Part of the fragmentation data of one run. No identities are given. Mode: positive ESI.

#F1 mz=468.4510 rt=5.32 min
55.0544 2
59.0630 60
89.0599 3
133.0894 6
133.0974 4
283.1844 28
380.3954 13
450.4334 20
451.3671 16
468.4516 100

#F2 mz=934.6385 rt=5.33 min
471.2369 12
527.2989 20
581.2368 13
637.2996 17
675.3496 11
693.3621 25
731.4131 17
749.4242 37
805.4877 12
934.6351 100

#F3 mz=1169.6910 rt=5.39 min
195.0359 9
253.0893 39
259.1692 4
608.4551 6
609.4677 2
975.6592 100
1022.5538 4
1078.6517 3
1152.6898 5
1169.7084 31

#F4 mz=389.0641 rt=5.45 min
116.9680 29
134.9786 4
152.9890 2
195.0359 100
329.0092 1
371.0526 20
389.0632 5

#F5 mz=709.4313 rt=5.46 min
59.0623 4
119.0870 1
177.1149 5
359.0925 8
605.0657 5
611.4755 19
647.3016 3
700.9291 3
709.4310 100

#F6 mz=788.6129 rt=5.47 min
184.0721 11
599.5020 5
601.5115 11
602.5198 15
603.5227 100
728.4004 3
788.6086 45

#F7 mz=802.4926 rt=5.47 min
184.0728 18
388.3505 7
437.3737 2
590.4539 8
603.5134 3
608.4631 100
740.4807 1
740.5191 4
784.5953 8
784.6271 2

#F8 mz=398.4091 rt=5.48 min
59.0629 100
100.1138 2
149.0295 2
205.1931 2
340.3573 12
381.2237 2
381.3697 3
398.4062 24

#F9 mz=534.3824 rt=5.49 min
88.0769 3
116.9686 13
134.9830 1
195.0354 100
397.0360 3
534.3849 11

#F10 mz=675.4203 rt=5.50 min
184.0736 11
657.5422 1
658.4835 1
673.2618 1
675.4211 100

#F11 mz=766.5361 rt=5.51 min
184.0691 4
313.2802 11
337.2742 7
339.2856 4
339.2957 4
577.5162 3
623.5015 79
706.4236 16
749.5130 24
766.5358 100

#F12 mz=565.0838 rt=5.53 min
116.9687 2
161.0284 2
195.0358 22
268.9433 3
294.9997 1
310.9980 6
329.0039 11
353.0494 3
371.0532 100
565.0865 13

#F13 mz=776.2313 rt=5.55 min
266.9981 9
281.0508 16
341.0167 14
355.0689 41
371.1001 41
429.0886 17
445.1186 21
503.1008 14
741.1957 12
776.2280 100

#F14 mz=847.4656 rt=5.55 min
195.0354 10
397.3676 4
401.1899 3
415.3839 4
433.4131 2
625.5170 2
662.6235 2
748.1644 2
750.5798 100
830.5322 9

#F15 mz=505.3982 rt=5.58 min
59.0629 73
59.0831 2
505.3966 100

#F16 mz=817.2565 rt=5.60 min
59.0626 8
184.0744 8
195.0370 2
196.0358 3
429.2213 2
628.5539 6
673.5151 3
737.5480 7
814.6383 2
817.2606 100

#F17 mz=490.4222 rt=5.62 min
83.0859 3
100.1105 34
165.0912 100
165.1165 3
179.1014 5
195.0373 10
237.0802 8
429.3603 16
429.3863 23
455.3512 8

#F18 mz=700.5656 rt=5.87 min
119.0852 8
394.3649 14
414.3290 13
471.3956 100
530.3924 7
548.3951 12
549.4040 24
583.4478 55
601.4575 33
683.4775 33

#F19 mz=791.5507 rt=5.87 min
184.0727 1
266.2542 1
353.2859 1
354.2906 1
603.5303 2
604.5355 34
605.5380 31
606.5424 100
650.5159 1
791.5484 79

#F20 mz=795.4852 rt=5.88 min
195.0362 52
358.3124 23
394.3667 9
471.3962 81
583.4441 25
601.4587 25
606.5420 5
652.5343 65
778.5729 26
795.4858 100

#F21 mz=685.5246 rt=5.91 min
59.0627 5
119.0859 2
420.3758 2
497.4092 20
609.4727 9
627.4744 14
644.3061 3
668.4342 3
668.4590 3
685.5280 100

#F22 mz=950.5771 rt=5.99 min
184.0725 10
756.5507 100
950.5682 27

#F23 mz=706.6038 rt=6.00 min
86.0975 2
125.0003 2
184.0735 100
185.0764 38
186.0771 30
187.0819 4
563.5048 7
688.5689 5
704.3539 2

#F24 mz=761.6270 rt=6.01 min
184.0739 42
185.0767 2
703.5741 100

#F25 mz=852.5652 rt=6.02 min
264.2676 9
574.5552 22
592.5623 18
667.5626 8
669.4827 11
754.6155 98
765.4788 5
772.6251 20
793.4697 11
852.5530 100

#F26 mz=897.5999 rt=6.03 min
184.0734 19
703.5715 100
897.6006 20

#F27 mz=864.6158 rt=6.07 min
184.0735 2
339.2892 3
679.5632 100
806.5659 15

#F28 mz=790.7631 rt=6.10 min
184.0733 2
369.3517 100
386.3784 2
387.3625 1
404.3890 31
591.5325 1
603.5328 8
604.5363 10
605.5417 61
649.5087 5

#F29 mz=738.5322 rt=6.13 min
184.0726 3
264.2689 22
311.2606 7
313.2756 6
558.5555 12
560.5730 3
576.5632 6
597.4868 100
623.5076 5
736.1925 3

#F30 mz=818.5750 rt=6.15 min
184.0737 15
264.2673 2
339.2894 1
629.5486 2
631.5573 2
633.5681 5
677.5419 1
738.6233 22
760.5828 13
818.5670 100

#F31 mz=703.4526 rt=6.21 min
86.0977 1
125.0004 2
184.0742 100
577.5164 4
685.5619 6
701.3215 2
703.4499 18

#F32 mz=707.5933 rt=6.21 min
86.0983 3
125.0010 6
184.0742 100
185.0772 36
524.4771 1
705.2695 7

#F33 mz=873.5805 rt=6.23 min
184.0732 45
185.0790 8
613.5535 100
688.6450 5
733.5549 6
759.6406 5
790.2705 6
815.5651 5
856.5976 6
873.5913 49

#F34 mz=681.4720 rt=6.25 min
119.0855 25
545.3980 1
547.3906 1
561.3885 2
621.0339 1
621.3126 3
663.4841 2
679.2539 1
681.4687 100

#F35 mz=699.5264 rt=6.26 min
119.0865 18
120.0895 4
311.2587 3
312.2617 3
414.3291 1
548.4001 4
558.5028 2
562.3803 1
681.4678 2
682.4745 100

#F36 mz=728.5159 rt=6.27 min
183.0421 3
184.0741 2
447.2876 3
523.4699 4
545.4519 7
587.5034 23
669.4479 11
706.5344 2
710.5807 3
728.5193 100

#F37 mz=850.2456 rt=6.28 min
281.0522 7
341.0178 10
355.0699 34
371.1027 28
429.0864 12
445.1210 18
503.1060 5
665.5396 5
815.2271 11
850.2464 100

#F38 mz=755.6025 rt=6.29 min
146.9813 3
184.0734 41
550.4924 6
571.4645 2
572.4670 14
612.5362 5
695.4617 4
696.4659 23
737.5795 1
755.5978 100

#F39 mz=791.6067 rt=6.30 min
265.2539 1
339.2897 1
340.2932 1
352.2850 2
353.2888 2
604.6105 2
605.5486 27
606.5500 100
608.1637 1
733.5557 5

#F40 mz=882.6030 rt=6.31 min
184.0736 11
605.5492 100
865.5800 12
882.5980 84

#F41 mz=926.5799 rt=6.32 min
184.0737 11
732.5519 100
926.5790 24

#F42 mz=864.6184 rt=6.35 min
184.0734 12
622.6103 1
679.5640 4
806.5668 100
864.6177 19

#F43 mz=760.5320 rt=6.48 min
86.0980 2
125.0003 5
184.0738 100
185.0767 41
186.0782 18
385.2741 3
606.5521 3
758.1316 7

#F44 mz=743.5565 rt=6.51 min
184.0733 32
599.5023 2
600.5070 4
601.5117 10
602.5190 100
628.5352 8
684.4622 1
708.5660 3
725.5914 1
726.5075 2

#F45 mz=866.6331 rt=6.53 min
184.0731 11
681.5797 41
725.5482 2
767.5390 1
808.5825 100

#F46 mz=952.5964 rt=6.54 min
184.0732 10
758.5658 100
952.5959 23

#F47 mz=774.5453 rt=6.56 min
184.0738 3
338.3041 9
339.2885 49
387.2886 12
388.2600 5
436.2815 3
506.2845 3
589.5532 6
633.5206 6
774.5536 100

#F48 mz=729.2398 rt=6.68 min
184.0722 100
264.2685 27
500.4341 36
546.5152 18
547.5279 32
548.5511 18
549.5380 39
566.5564 54
567.5465 21
567.5627 22

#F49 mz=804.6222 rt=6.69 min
184.0739 16
605.5496 8
619.5624 64
621.4837 2
663.5378 2
745.4703 1
746.5641 100

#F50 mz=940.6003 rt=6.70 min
184.0731 10
628.5938 1
646.6115 2
746.5650 100
808.6601 12
826.6722 6
906.6288 6
940.5917 27

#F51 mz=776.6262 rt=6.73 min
184.0732 23
385.2736 30
386.2771 58
387.2794 42
390.2756 18
391.2798 27
392.2812 14
591.5676 69
635.5264 32
718.5718 100

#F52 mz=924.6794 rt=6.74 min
264.2682 5
612.6055 7
630.6157 21
648.6273 5
792.6672 100
809.6685 3
810.6774 38
872.6238 3
890.6343 67
907.6535 4

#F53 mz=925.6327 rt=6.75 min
184.0730 15
613.6079 5
631.6187 18
731.6024 78
792.6657 5
793.6711 100
811.6803 37
891.6367 71
908.6584 5
925.6307 15

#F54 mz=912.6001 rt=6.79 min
184.0727 13
553.5059 4
636.6226 6
718.5724 100
797.6683 6
798.6804 5
832.6613 18
878.6321 6
895.6307 4
912.6088 42

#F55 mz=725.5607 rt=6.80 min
203.1785 5
279.2677 5
361.2733 91
362.2769 100
364.2596 61
365.2629 50
484.2811 6
485.2861 11
584.5096 61
707.5140 8

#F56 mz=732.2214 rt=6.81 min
124.9997 3
184.0732 100
185.0755 10
264.2679 2
265.2700 1
551.5481 1
590.5197 1
591.5209 3
713.5938 4
714.5944 4

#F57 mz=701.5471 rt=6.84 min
311.2586 58
312.2613 48
313.2747 76
314.2770 69
337.2730 35
338.2787 42
388.2610 36
389.2635 38
391.2810 26
560.5104 100

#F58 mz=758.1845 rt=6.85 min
124.9987 2
184.0731 100
185.0748 4
339.2864 2
726.5419 3
734.5740 3
737.5743 3
755.6005 3
756.1752 3
756.5502 4

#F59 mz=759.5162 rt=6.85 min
184.0732 100
185.0753 17
186.0797 5
340.2952 3
605.5493 7
727.5580 3
741.6068 3
756.5588 3
757.1934 3
757.5503 3

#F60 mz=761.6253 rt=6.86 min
86.0982 4
125.0004 11
184.0732 100
184.8512 5
184.9631 6
185.0757 39
496.3379 4
497.3408 5
578.5212 3
759.1459 19

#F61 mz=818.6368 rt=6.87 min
184.0733 16
633.5791 27
677.5447 1
760.5815 100

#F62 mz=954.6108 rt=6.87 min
184.0733 10
760.5818 100
954.6083 22

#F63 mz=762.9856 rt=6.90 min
86.0977 2
125.0000 5
184.0735 100
185.0763 32
186.0777 13
760.1451 3

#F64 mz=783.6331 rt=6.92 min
146.9822 3
184.0733 49
578.5211 5
599.5002 3
600.5017 15
723.4940 2
724.4935 22
765.6290 2
781.0556 2
783.6273 100

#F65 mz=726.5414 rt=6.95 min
265.2522 5
290.2839 5
337.2731 37
339.2876 100
388.2594 87
390.2761 21
462.2969 21
585.5204 68
708.5303 10
726.5367 57

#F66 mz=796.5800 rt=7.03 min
184.0731 7
627.5346 3
651.5332 6
653.5472 6
654.5498 11
655.5529 59
760.5867 3
778.6192 9
782.5646 5
796.5734 100

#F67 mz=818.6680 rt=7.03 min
184.0742 15
633.5786 71
677.5478 16
760.5806 100

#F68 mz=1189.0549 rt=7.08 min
937.1111 10
993.6558 9
1050.1913 10
1120.3577 35
1120.6957 35
1123.7283 10
1173.2609 12
1178.0406 9
1183.3864 100
1183.7208 95

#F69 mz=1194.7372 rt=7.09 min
289.1509 11
937.1049 9
1120.3593 38
1120.6952 37
1173.2631 13
1177.7092 11
1183.3855 100
1183.7201 80
1189.0604 10
1189.3945 9

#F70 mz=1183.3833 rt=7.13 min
760.5823 24
786.6014 26
993.6497 14
1087.6764 10
1120.3605 26
1120.6879 40
1173.2527 13
1177.7045 12
1178.0409 10
1183.3839 100

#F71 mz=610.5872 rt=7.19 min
59.0633 37
264.2690 9
312.2619 13
313.2643 9
338.2773 17
339.2805 12
575.4917 46
592.5618 13
593.5023 12
610.5824 100

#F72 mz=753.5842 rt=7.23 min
266.2842 3
279.2664 3
364.2599 41
365.2629 28
389.3038 75
390.3074 100
512.3095 5
513.3146 7
612.5405 48
735.5425 6

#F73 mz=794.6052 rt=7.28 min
184.0731 6
250.2526 1
262.2531 1
264.2690 1
596.5748 2
614.5854 4
653.5470 25
736.5751 1
776.6368 11
794.6052 100

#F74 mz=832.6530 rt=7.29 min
184.0733 14
264.2681 2
634.5920 2
647.5956 27
652.5998 4
774.5986 100
814.6466 13
832.6419 36

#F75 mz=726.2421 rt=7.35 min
223.0580 17
279.1209 30
337.2646 9
337.2833 16
339.2863 100
388.2653 43
585.5164 49
683.4854 9
708.5425 10
724.2242 13

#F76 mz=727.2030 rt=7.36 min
339.2908 100
388.2574 6
390.2804 55
586.5195 11
587.5240 21
587.5521 40

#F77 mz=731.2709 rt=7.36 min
339.2893 49
340.2934 100
341.2959 83
342.2986 32
390.2790 24
391.2803 45
392.2817 41
393.2852 15
589.5440 28
590.5467 51

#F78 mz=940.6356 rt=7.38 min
184.0733 11
746.6026 100
808.7024 1
940.6291 22

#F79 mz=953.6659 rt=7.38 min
184.0733 15
759.6327 100
953.6611 19

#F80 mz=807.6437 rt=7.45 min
184.0727 12
263.2538 4
264.2693 4
504.3430 6
506.3549 6
605.5467 4
627.5884 19
748.5687 5
788.6111 24
807.6411 100

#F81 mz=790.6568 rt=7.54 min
125.0001 4
184.0736 100
185.0767 47
186.0781 20
262.2535 4
264.2689 15
605.5485 12
610.5895 11
628.5971 6
788.0909 10

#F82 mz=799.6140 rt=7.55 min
184.0732 28
262.2531 18
584.5757 11
601.5734 10
602.5836 38
619.5847 18
764.6368 100
781.6340 42
782.6461 76
788.6118 42

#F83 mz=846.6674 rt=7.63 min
184.0744 12
661.6115 45
786.0859 1
788.6126 100

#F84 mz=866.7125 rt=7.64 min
59.0632 2
184.0744 3
262.0513 3
610.5929 2
628.6014 7
681.5757 2
790.6520 16
808.5980 1
808.6641 4
866.7142 100

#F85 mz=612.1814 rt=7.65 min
313.2731 46
314.2784 65
315.2795 20
337.2727 38
338.2768 59
339.2849 30
357.0711 15
576.5063 100
577.5078 100
612.1830 50

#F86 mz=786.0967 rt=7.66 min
184.0731 100
185.0760 3
604.6028 5
605.5988 23
622.6180 5
623.6132 27
624.6234 6
767.6437 3
768.6364 5
783.6237 4

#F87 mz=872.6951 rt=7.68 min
184.0728 6
687.6245 100
814.6310 29

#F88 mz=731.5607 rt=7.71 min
184.0736 21
307.3009 5
308.3013 5
339.2894 82
340.2928 100
392.2909 49
393.2962 45
463.3041 5
590.5577 51
713.5638 5

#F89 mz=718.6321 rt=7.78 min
59.0644 3
100.1149 28
184.0758 19
184.0910 3
339.2897 2
341.3017 4
478.3385 2
577.5267 29
603.5427 11
718.6292 100

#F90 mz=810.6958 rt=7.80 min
184.0759 6
264.2710 6
265.2758 5
612.6088 3
628.6013 3
629.6102 4
630.6172 82
648.6270 100
751.5255 3
792.6647 7

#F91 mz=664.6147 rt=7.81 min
252.2690 6
264.2679 31
366.3093 8
367.3108 8
616.6033 14
628.6055 32
629.5450 20
646.6104 100
647.5494 18
664.6126 14

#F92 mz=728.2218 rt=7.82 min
265.2585 2
292.3017 3
305.2824 3
337.2791 5
339.2895 100
390.2766 40
462.2929 7
462.3256 2
587.5340 35
710.5640 7

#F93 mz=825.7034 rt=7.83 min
184.0733 100
185.0770 4
683.6005 3
684.5972 50
807.6740 10
808.6700 2

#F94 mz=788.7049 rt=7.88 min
86.0981 2
125.0006 6
166.0632 1
184.0738 100
185.0767 33
770.6598 14
786.1345 9

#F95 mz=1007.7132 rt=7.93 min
184.0746 13
795.6718 1
813.6817 100
1007.7084 20

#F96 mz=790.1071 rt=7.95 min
86.0982 2
125.0001 4
184.0736 100
185.0770 24
186.0780 8
264.2679 2
605.5514 5
771.6609 5
790.0983 3

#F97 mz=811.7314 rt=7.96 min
264.2686 18
265.2722 14
601.6095 6
612.6055 7
613.6082 29
615.6240 6
630.6155 21
631.6168 69
649.6292 13
793.6673 100

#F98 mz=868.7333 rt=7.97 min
59.0636 5
184.0740 1
264.2690 5
612.6055 4
630.6167 17
648.6259 2
792.6680 38
810.6774 11
865.9423 1
868.7271 100

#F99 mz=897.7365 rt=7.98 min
207.9991 8
264.2687 13
612.6058 9
630.6160 40
648.6274 6
712.6240 11
792.6686 100
810.6824 58
839.6868 12
897.7446 34

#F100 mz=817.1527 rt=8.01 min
184.0735 88
185.0760 17
264.2690 12
265.2724 11
617.6031 9
618.6077 28
635.6127 9
636.6166 30
798.6694 100
799.6749 15

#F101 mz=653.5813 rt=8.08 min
59.0628 38
355.2835 56
356.2867 68
379.2824 70
380.2873 100
382.3038 46
408.3170 37
548.4733 73
576.5053 91
635.6187 53

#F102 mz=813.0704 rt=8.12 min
184.0734 27
266.2841 3
284.2943 8
302.3058 3
614.6192 5
632.6316 89
633.6366 7
650.6418 100
651.6446 11
794.6761 16

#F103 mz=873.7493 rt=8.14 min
184.0733 21
185.0753 1
624.6282 2
687.6294 3
688.6283 31
689.6460 1
694.6674 1
786.6786 1
815.6975 100

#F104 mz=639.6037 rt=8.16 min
263.2375 2
337.2746 22
338.2776 25
339.2895 42
340.2932 46
341.3055 25
342.3090 28
603.5338 3
604.5341 100
622.5473 11

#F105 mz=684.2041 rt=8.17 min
207.0316 3
221.0853 7
281.0476 3
341.0170 17
355.0724 12
359.0322 2
400.9906 3
429.0889 26
489.0524 2
684.1995 100

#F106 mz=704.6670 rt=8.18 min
59.0631 77
60.0661 4
155.0097 3
184.0747 6
313.2739 3
419.2624 3
563.5481 5
628.5872 2
628.6133 3
704.6567 100

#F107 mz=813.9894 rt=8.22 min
86.0979 2
125.0002 4
184.0736 100
264.2677 1
632.6286 4
633.6353 23
650.6423 5
651.6470 31
795.6724 9
811.0753 4

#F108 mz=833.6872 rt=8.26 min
184.0735 67
633.6274 12
635.6348 8
636.6307 24
651.6371 10
653.6413 13
654.6392 51
690.6453 100
815.6948 91
816.6872 43

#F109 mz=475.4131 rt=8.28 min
59.0625 6
107.0525 59
121.0684 6
149.0599 70
163.1092 23
163.1203 5
167.0704 42
195.0331 5
205.1175 21
419.3536 100

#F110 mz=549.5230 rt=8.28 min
107.0505 18
149.0605 41
150.0634 16
167.0704 23
168.0746 8
419.3513 28
420.3548 82
475.4130 17
476.4174 100
532.4791 18

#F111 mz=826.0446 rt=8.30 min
262.2530 14
263.2569 8
615.6322 2
627.6245 12
629.6412 3
644.6339 7
645.6367 40
663.6479 5
807.6859 100
808.6901 3

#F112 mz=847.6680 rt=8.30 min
631.6163 8
632.6248 22
648.6251 5
649.6299 9
650.6342 26
662.6151 6
789.6154 6
812.6852 100
830.6967 44
847.6670 18

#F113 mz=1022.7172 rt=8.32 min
116.9688 2
184.0734 2
195.0363 36
630.6170 3
648.6229 5
666.6378 1
810.6733 24
816.6337 1
828.6941 13
1022.7161 100

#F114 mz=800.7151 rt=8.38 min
184.0730 5
266.2832 2
284.2963 4
354.3719 3
467.3681 3
602.6108 4
620.6307 62
638.6419 100
659.5928 7
782.6556 14

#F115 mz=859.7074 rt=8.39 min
184.0721 54
644.6275 22
662.6427 46
680.6522 30
796.6880 40
796.7254 14
801.6758 61
814.7032 44
824.6942 100
842.7086 90

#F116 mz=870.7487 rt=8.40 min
59.0634 8
184.0731 5
264.2686 8
614.6202 8
632.6316 30
650.6406 5
794.6827 65
812.6946 19
867.9521 3
870.7401 100

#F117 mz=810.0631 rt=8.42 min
252.2682 27
264.2708 100
282.2805 24
421.3683 30
602.6207 33
614.6230 44
630.6251 38
632.6400 41
792.6685 59
794.6948 61

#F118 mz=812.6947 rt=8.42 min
264.2670 21
282.2780 8
602.6196 11
614.6170 38
616.6341 12
632.6274 79
650.6394 16
794.6774 100
796.5284 8
812.6885 17

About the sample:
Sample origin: Mus musculus
Study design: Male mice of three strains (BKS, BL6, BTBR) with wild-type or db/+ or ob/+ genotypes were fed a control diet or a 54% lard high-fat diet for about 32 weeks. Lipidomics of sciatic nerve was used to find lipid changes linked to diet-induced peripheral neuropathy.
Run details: time: 36 weeks of age; material: sciatic nerve; method: QTOF positive mode; strain: BL6 (C57BL/6J); treatment: high-fat diet (54% kcal lard); genotype: wild type
Data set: Metabolomics Workbench ST000780 - GNPS - High fat diet and sciatic nerves functions
Tags: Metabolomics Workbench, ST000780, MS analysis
